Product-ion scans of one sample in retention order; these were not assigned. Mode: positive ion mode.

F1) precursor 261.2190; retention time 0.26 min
#peak_mz	norm. int.
85.056	11
88.093	7
113.090	13
130.117	100
131.119	8
132.110	46

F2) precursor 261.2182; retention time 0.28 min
#peak_mz	norm. int.
85.057	7
88.094	8
113.090	15
130.117	100
131.118	8
132.110	47
133.113	4

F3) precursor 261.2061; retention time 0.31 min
#peak_mz	norm. int.
85.053	7
88.088	12
113.084	17
130.111	100
131.113	5
132.104	50

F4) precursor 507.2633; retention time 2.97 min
#peak_mz	norm. int.
86.098	11
129.068	9
136.077	19
161.088	9
168.067	12
187.107	9
201.123	16
214.122	12
215.131	9
217.086	13
217.121	8
228.133	10
238.123	11
244.090	9
245.112	100
246.111	19
263.132	9
278.103	10
285.159	8
292.124	11
303.169	12
328.160	12

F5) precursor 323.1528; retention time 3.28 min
#peak_mz	norm. int.
98.060	7
113.072	9
120.083	24
124.073	22
136.076	10
146.075	7
150.048	9
152.141	6
156.065	7
159.145	6
160.081	7
169.015	6
174.093	8
178.030	100
180.027	6
185.102	7
190.031	7
196.131	6
204.045	14
233.090	7
250.048	7
267.065	7

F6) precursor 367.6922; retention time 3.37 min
#peak_mz	norm. int.
86.099	7
110.071	8
120.080	33
132.080	14
136.074	17
139.080	7
140.079	9
144.083	18
156.100	26
158.092	8
159.090	18
167.081	8
175.118	16
183.112	12
185.086	8
201.120	100
203.101	7
236.104	7
255.143	27
272.171	8
351.124	7
359.204	17

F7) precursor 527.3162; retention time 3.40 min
#peak_mz	norm. int.
120.080	8
136.072	5
155.116	6
183.150	4
185.135	4
187.106	21
200.137	46
201.120	5
201.143	5
212.135	5
215.138	8
227.100	4
228.132	17
229.134	7
231.137	4
284.141	4
299.170	8
525.283	100

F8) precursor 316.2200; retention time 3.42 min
#peak_mz	norm. int.
86.098	24
91.055	20
113.065	7
120.083	18
123.044	11
123.084	7
130.069	9
132.096	15
135.052	13
136.074	14
137.057	11
150.092	12
151.051	7
156.076	11
157.136	19
158.090	8
178.093	7
182.061	100
183.067	16
184.065	11
226.137	8
231.081	8

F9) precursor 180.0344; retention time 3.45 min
#peak_mz	norm. int.
91.056	6
92.047	6
93.045	14
95.986	5
104.048	6
105.071	6
106.064	44
107.073	12
108.082	13
110.007	9
122.066	7
137.016	100
138.019	13
139.017	7
143.059	5
149.010	5
165.010	89
165.074	5
166.016	11
166.055	4
167.003	8
180.033	19

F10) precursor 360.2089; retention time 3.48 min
#peak_mz	norm. int.
86.098	10
107.072	21
120.079	32
122.060	15
123.065	10
134.046	43
138.087	11
139.066	13
141.101	14
149.069	100
150.055	30
150.077	13
170.055	12
180.008	17
180.033	28
184.098	30
198.017	50
201.120	79
202.128	10
212.037	86
239.066	14
327.124	12

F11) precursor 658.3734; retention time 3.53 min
#peak_mz	norm. int.
120.076	38
164.069	25
173.129	56
174.128	18
185.164	28
186.126	36
200.136	19
201.124	21
210.089	24
215.139	23
217.114	100
228.134	20
229.114	20
229.150	18
242.152	27
243.129	22
271.143	18
329.182	67
329.224	21
330.201	38
357.186	20
658.371	94

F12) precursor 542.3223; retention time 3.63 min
#peak_mz	norm. int.
84.081	8
120.082	11
132.099	8
147.075	9
173.093	17
183.112	13
185.162	19
187.107	8
199.099	9
201.085	8
201.115	9
213.161	16
215.139	25
227.098	10
229.154	100
230.154	14
233.147	9
267.130	9
277.055	8
299.199	8
341.089	8
399.189	8

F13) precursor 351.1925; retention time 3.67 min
#peak_mz	norm. int.
84.079	9
103.052	10
120.080	100
121.083	8
122.060	10
123.068	9
135.091	7
136.074	31
137.077	9
138.089	44
163.122	6
164.069	9
170.069	8
177.139	8
182.075	14
188.069	12
191.112	9
196.094	77
197.095	11
214.103	20
228.132	6
263.078	6

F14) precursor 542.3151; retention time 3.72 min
#peak_mz	norm. int.
87.046	7
101.072	8
102.055	9
136.075	9
143.118	7
155.081	16
166.082	11
171.117	8
173.091	13
179.119	8
181.103	8
183.073	7
185.091	11
199.147	9
201.085	13
201.122	8
211.146	8
212.097	7
229.155	100
272.153	8
322.144	7
492.750	8

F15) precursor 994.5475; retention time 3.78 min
#peak_mz	norm. int.
111.044	6
141.062	10
144.074	8
177.075	18
191.095	10
196.071	6
199.098	9
203.086	7
247.055	8
324.220	8
393.294	6
395.198	9
416.185	8
503.205	7
657.376	6
671.310	8
768.385	100
769.384	46
770.389	13
771.368	6
992.463	7
994.553	60

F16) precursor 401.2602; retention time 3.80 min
#peak_mz	norm. int.
87.046	5
89.060	56
115.073	5
120.082	6
133.085	100
134.085	5
161.112	4
173.129	6
175.099	4
177.109	40
219.122	5
221.138	9
239.147	5
283.175	8

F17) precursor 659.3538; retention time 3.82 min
#peak_mz	norm. int.
150.057	7
156.084	9
204.081	7
215.138	11
228.095	17
229.152	100
230.155	8
246.106	27
288.112	9
304.165	14
315.129	9
316.132	8
333.139	36
351.178	7
376.217	15
377.233	8
394.123	15
429.241	11
505.159	14
619.265	10
657.278	9
659.361	20

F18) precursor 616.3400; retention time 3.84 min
#peak_mz	norm. int.
120.077	11
136.076	9
159.076	16
201.087	8
228.095	7
229.116	8
229.151	100
230.158	12
244.085	15
244.127	27
246.107	19
279.136	11
280.132	8
286.150	8
303.160	9
328.147	9
359.244	9
413.238	8
444.204	10
482.219	8
485.304	9
531.236	7

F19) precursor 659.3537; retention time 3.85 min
#peak_mz	norm. int.
120.079	6
129.101	4
159.078	6
166.083	4
225.117	4
228.096	21
228.131	5
229.107	6
229.153	100
230.156	9
246.108	10
288.114	8
303.170	9
305.141	8
315.121	5
333.140	17
376.215	6
493.785	5

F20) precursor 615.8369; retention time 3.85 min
#peak_mz	norm. int.
131.079	10
136.071	8
159.075	27
201.080	6
205.099	7
211.144	8
215.132	7
218.112	9
229.152	100
230.154	7
244.123	12
246.106	27
256.165	6
271.113	6
286.132	7
303.166	10
314.207	7
376.215	6
444.219	8
493.275	7
493.784	11
559.330	6

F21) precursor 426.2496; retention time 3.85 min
#peak_mz	norm. int.
89.059	15
124.074	12
133.084	31
134.085	5
155.099	4
175.086	10
177.110	23
178.114	5
180.099	100
181.103	22
185.127	4
190.092	4
196.058	6
221.139	7
222.139	5
235.107	11
283.171	6
303.163	38
304.168	8
327.150	4

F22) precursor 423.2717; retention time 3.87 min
#peak_mz	norm. int.
89.058	16
120.079	5
124.075	5
133.085	30
136.079	5
155.099	4
177.111	20
180.101	100
181.103	13
182.062	5
208.096	14
221.135	7
292.226	5
303.167	35
421.303	5

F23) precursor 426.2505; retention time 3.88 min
#peak_mz	norm. int.
89.060	7
120.081	5
124.076	5
133.084	13
134.091	5
140.069	5
156.074	5
157.135	5
162.090	6
177.111	12
180.100	100
181.104	13
199.096	6
201.122	4
210.116	4
218.096	4
235.108	8
303.167	36
304.170	7
332.172	4

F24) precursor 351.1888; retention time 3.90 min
#peak_mz	norm. int.
94.063	8
96.068	5
110.092	8
122.059	5
123.067	9
125.083	9
131.086	6
132.080	21
136.074	62
137.081	6
138.090	50
144.079	25
159.091	24
161.110	5
164.071	11
170.059	10
182.082	17
186.082	6
196.095	100
197.074	5
197.098	8
214.108	10

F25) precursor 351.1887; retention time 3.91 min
#peak_mz	norm. int.
93.073	8
110.068	7
120.080	14
121.068	6
122.060	8
124.075	19
130.064	6
136.076	68
137.079	8
138.091	88
139.090	8
146.061	8
146.086	9
154.088	10
159.087	6
164.074	6
175.122	8
182.081	18
196.096	100
197.103	8
214.108	16
220.094	6

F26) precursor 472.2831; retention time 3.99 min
#peak_mz	norm. int.
120.078	14
180.099	6
183.148	5
219.146	12
229.152	100
245.187	5
247.141	7
355.259	4
376.219	6

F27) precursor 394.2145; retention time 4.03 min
#peak_mz	norm. int.
86.094	6
103.055	5
115.028	5
120.079	26
121.063	4
124.073	20
131.087	6
138.092	5
141.065	6
150.024	4
152.108	6
159.082	5
180.101	100
181.103	13
192.104	6
207.111	4
211.087	5
213.069	4
232.139	5
267.115	5
276.068	5
303.171	6

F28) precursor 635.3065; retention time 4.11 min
#peak_mz	norm. int.
131.081	4
166.086	9
171.110	5
180.101	7
267.112	5
291.168	4
301.153	6
303.165	4
319.170	4
343.162	100
344.164	18
466.228	4
510.218	6
511.228	5
635.312	14

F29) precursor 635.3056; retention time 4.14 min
#peak_mz	norm. int.
130.061	5
181.083	5
194.083	7
201.121	5
229.117	6
229.154	6
235.104	7
273.164	5
291.164	6
319.162	8
341.148	5
343.164	100
344.165	22
345.172	6
359.156	6
387.160	5
415.158	12
467.243	7
497.219	11
510.227	7
633.299	12
635.305	18

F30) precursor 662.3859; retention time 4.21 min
#peak_mz	norm. int.
99.040	11
133.087	14
166.086	12
171.114	29
180.098	11
183.147	17
217.071	17
228.130	21
242.149	25
257.161	21
265.158	11
282.178	11
285.150	19
299.198	12
313.227	13
325.147	13
341.145	100
342.146	33
353.219	13
370.238	30
384.214	12
398.235	28

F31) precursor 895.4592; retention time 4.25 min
#peak_mz	norm. int.
143.068	7
187.106	100
191.089	6
229.159	6
232.128	7
250.085	6
265.176	5
272.157	5
293.153	11
298.141	10
299.140	6
300.190	6
316.153	15
319.176	10
329.174	5
419.192	6
456.277	6
463.257	6
471.276	5
624.344	8
625.329	5
779.360	5

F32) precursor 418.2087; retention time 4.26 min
#peak_mz	norm. int.
110.074	7
113.021	10
120.077	7
131.083	9
152.056	7
166.086	11
170.043	7
174.055	9
178.085	6
180.102	13
186.103	6
187.036	6
188.065	7
212.102	9
220.095	6
234.113	6
235.115	11
249.131	8
294.134	100
295.132	20
343.164	6
385.080	8

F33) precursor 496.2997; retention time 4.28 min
#peak_mz	norm. int.
116.071	4
120.080	7
124.075	8
126.024	5
133.088	7
146.060	4
166.087	8
180.100	18
182.063	4
184.072	100
185.078	16
188.072	9
194.082	5
206.081	7
267.149	6
293.106	7
293.140	4
299.136	6
311.130	4
338.121	6
475.357	13
496.295	6

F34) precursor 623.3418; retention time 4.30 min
#peak_mz	norm. int.
180.098	14
213.121	6
238.066	6
299.140	8
303.166	8
343.163	24
344.167	6
372.172	7
373.176	30
374.176	6
421.228	5
452.214	6
462.206	6
464.215	34
465.222	24
466.227	100
467.238	81
468.242	31
496.239	13
589.298	10
591.320	32
592.317	12

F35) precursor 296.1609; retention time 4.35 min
#peak_mz	norm. int.
79.053	9
96.079	9
106.060	20
110.059	51
124.074	100
125.080	73
126.088	15
136.074	27
164.069	31
180.096	20
211.122	23
212.126	12
222.130	13
225.137	23
226.128	10
240.048	19
269.120	11
271.115	10
271.140	12
283.138	26
285.155	65
286.157	21

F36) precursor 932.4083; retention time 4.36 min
#peak_mz	norm. int.
155.071	10
173.079	6
178.087	5
180.097	6
187.063	5
199.091	5
292.105	7
293.159	5
301.155	6
303.170	13
417.245	5
418.199	7
505.159	100
506.165	36
589.283	5
591.314	20
592.318	7
630.238	34
631.240	17
718.324	9
735.339	6
930.377	16

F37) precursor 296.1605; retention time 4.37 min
#peak_mz	norm. int.
96.080	23
106.064	6
110.060	50
124.074	100
125.084	48
126.089	11
132.078	5
136.076	27
164.069	44
165.074	13
180.098	13
211.121	22
212.126	7
225.136	21
226.137	7
239.149	6
269.123	9
270.131	12
271.141	14
283.143	13
285.157	72
286.161	14

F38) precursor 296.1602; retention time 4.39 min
#peak_mz	norm. int.
96.080	12
110.059	42
111.063	5
124.075	100
125.081	43
126.090	12
136.074	19
164.069	52
180.099	15
210.113	5
211.121	28
212.125	8
225.137	26
226.142	6
269.126	8
270.134	10
271.140	19
282.133	10
283.140	19
284.147	6
285.157	83
286.160	10

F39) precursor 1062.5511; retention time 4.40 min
#peak_mz	norm. int.
591.315	100
592.315	36
593.330	18
594.334	6

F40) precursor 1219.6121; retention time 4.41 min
#peak_mz	norm. int.
591.314	100
592.318	34
593.328	28
594.340	7

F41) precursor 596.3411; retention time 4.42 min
#peak_mz	norm. int.
343.163	43
344.169	100
345.171	44
346.173	7
468.244	18
469.250	19
470.256	8
593.327	25
594.331	19

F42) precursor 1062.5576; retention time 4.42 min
#peak_mz	norm. int.
155.068	5
249.128	4
591.313	100
592.318	42
593.323	36
594.328	23

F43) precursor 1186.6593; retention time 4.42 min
#peak_mz	norm. int.
591.315	100
592.318	69
593.327	51
594.333	16
595.335	4

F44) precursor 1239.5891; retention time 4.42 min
#peak_mz	norm. int.
124.052	4
143.068	5
155.068	7
157.067	5
159.063	9
199.093	9
203.087	4
231.122	12
249.135	5
340.138	5
483.231	6
590.296	5
591.314	80
592.315	30
593.328	17
613.297	100
614.296	48
615.307	17
616.310	9
909.343	4
1205.608	5

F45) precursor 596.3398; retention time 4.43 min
#peak_mz	norm. int.
343.162	46
344.168	100
345.170	49
346.173	8
468.244	15
469.250	16
470.256	7
593.327	18
594.331	14

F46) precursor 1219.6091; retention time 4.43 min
#peak_mz	norm. int.
591.314	100
592.314	31
593.326	18
594.331	4

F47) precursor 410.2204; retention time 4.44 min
#peak_mz	norm. int.
114.066	25
124.074	4
166.098	5
184.108	11
212.103	5
229.127	44
230.134	9
343.163	100
344.168	28
408.270	9

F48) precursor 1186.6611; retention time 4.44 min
#peak_mz	norm. int.
591.313	100
592.317	72
593.325	40
594.332	12

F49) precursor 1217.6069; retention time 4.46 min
#peak_mz	norm. int.
155.070	8
591.316	100
592.318	40
593.325	18

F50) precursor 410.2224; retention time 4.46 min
#peak_mz	norm. int.
114.066	34
116.072	6
136.072	5
166.086	6
207.122	6
229.128	38
236.088	4
343.162	100
344.169	19
345.162	4
390.264	4

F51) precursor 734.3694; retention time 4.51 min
#peak_mz	norm. int.
130.071	4
136.075	4
155.073	5
167.064	4
180.102	24
181.104	9
229.115	6
231.097	4
303.171	6
304.172	7
305.135	10
306.118	7
307.121	100
308.126	26
309.120	11
430.330	18
432.205	30
457.194	4
495.258	5
578.231	7
593.928	5
612.270	4

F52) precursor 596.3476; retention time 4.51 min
#peak_mz	norm. int.
271.140	5
343.160	41
344.167	100
345.169	55
346.173	8
468.240	11
469.244	14
470.256	15
471.261	4
593.323	17
594.333	13

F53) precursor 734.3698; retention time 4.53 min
#peak_mz	norm. int.
105.072	7
180.101	27
187.103	6
201.100	8
215.149	8
238.069	6
239.107	9
248.151	7
303.167	20
304.184	7
305.145	7
305.188	5
307.119	100
308.117	9
309.122	8
329.149	6
343.157	7
432.210	13
487.209	7
578.223	6
592.190	6
610.184	8

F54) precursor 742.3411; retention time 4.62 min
#peak_mz	norm. int.
143.082	7
166.084	8
172.108	6
187.100	7
223.082	7
229.106	9
235.109	7
278.170	23
291.169	6
313.142	8
327.099	11
328.090	6
343.161	14
426.179	7
434.167	6
452.180	12
466.235	7
494.185	27
495.193	32
619.249	7
619.290	10
742.343	100

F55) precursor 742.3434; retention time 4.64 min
#peak_mz	norm. int.
141.054	7
159.095	8
177.124	6
180.099	12
209.076	7
216.099	7
223.097	8
288.130	6
291.033	7
293.026	9
303.171	22
327.097	31
421.265	8
434.172	10
452.185	21
467.236	9
494.196	40
495.198	13
496.193	10
545.228	10
620.285	8
742.344	100

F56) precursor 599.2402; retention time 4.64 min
#peak_mz	norm. int.
107.050	5
145.062	8
158.975	16
160.972	7
255.151	8
278.172	23
291.032	100
292.036	22
293.028	58
294.035	6
343.161	4

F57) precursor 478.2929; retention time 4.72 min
#peak_mz	norm. int.
113.059	8
120.078	10
130.064	12
141.091	8
171.112	10
173.134	7
184.070	32
193.046	7
206.091	7
242.110	7
251.178	11
295.148	7
298.104	8
343.164	9
380.329	100
381.332	33
389.170	8
398.337	30
399.340	18
421.125	9
421.308	8
478.296	17

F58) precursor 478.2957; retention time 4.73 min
#peak_mz	norm. int.
110.069	4
130.066	8
133.095	6
148.071	6
148.114	6
172.073	6
184.074	6
195.088	8
197.134	4
208.094	5
255.127	5
295.138	9
296.152	5
343.165	9
344.177	5
380.324	100
381.328	39
382.339	6
398.333	27
399.338	10
403.107	4
478.296	14

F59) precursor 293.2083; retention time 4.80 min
#peak_mz	norm. int.
99.002	12
103.055	7
107.080	8
115.052	8
123.001	10
124.993	8
126.005	7
131.049	12
131.089	8
134.958	7
145.064	10
155.059	7
156.074	7
158.975	100
159.980	19
160.971	57
162.024	8
166.082	9
194.151	7
196.989	8
222.104	8
228.030	7

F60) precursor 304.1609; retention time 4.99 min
#peak_mz	norm. int.
79.056	7
86.099	7
106.066	7
107.073	6
113.059	6
120.079	7
123.043	14
124.074	7
125.082	15
133.108	6
148.075	100
149.077	16
154.127	9
166.084	37
171.077	7
180.104	34
180.137	22
181.063	9
189.091	9
197.112	6
302.143	6
302.174	23

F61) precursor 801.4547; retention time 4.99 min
#peak_mz	norm. int.
148.112	11
166.087	7
180.103	21
181.097	7
192.100	6
209.127	30
210.129	6
277.155	6
291.162	6
303.167	100
304.167	17
374.214	12
375.209	5
387.211	21
388.208	11
499.292	18
500.285	10
511.288	63
512.294	23
513.294	6
641.294	5
676.379	7

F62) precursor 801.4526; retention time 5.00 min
#peak_mz	norm. int.
99.044	10
115.078	7
148.110	18
180.095	15
191.089	5
209.128	28
291.172	14
303.169	100
304.172	14
351.219	6
374.202	22
375.207	5
379.240	6
387.212	17
446.303	6
499.288	19
500.291	12
511.287	61
512.292	18
513.288	7
659.295	5
676.395	9

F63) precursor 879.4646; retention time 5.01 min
#peak_mz	norm. int.
141.054	14
155.072	13
156.082	7
173.074	6
193.086	7
231.120	7
237.113	7
243.123	6
256.129	6
285.998	7
303.170	8
384.307	10
542.180	6
587.275	8
587.318	6
588.303	6
591.310	11
629.289	8
631.313	28
632.311	20
756.399	7
879.467	100

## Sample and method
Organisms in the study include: Homo sapiens, Bacteria
MS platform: Orbitrap Fusion
Preparation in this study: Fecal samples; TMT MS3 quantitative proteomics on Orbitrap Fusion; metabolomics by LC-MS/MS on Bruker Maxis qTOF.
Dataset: UC Severity Multiomics MSV000082094
Accession: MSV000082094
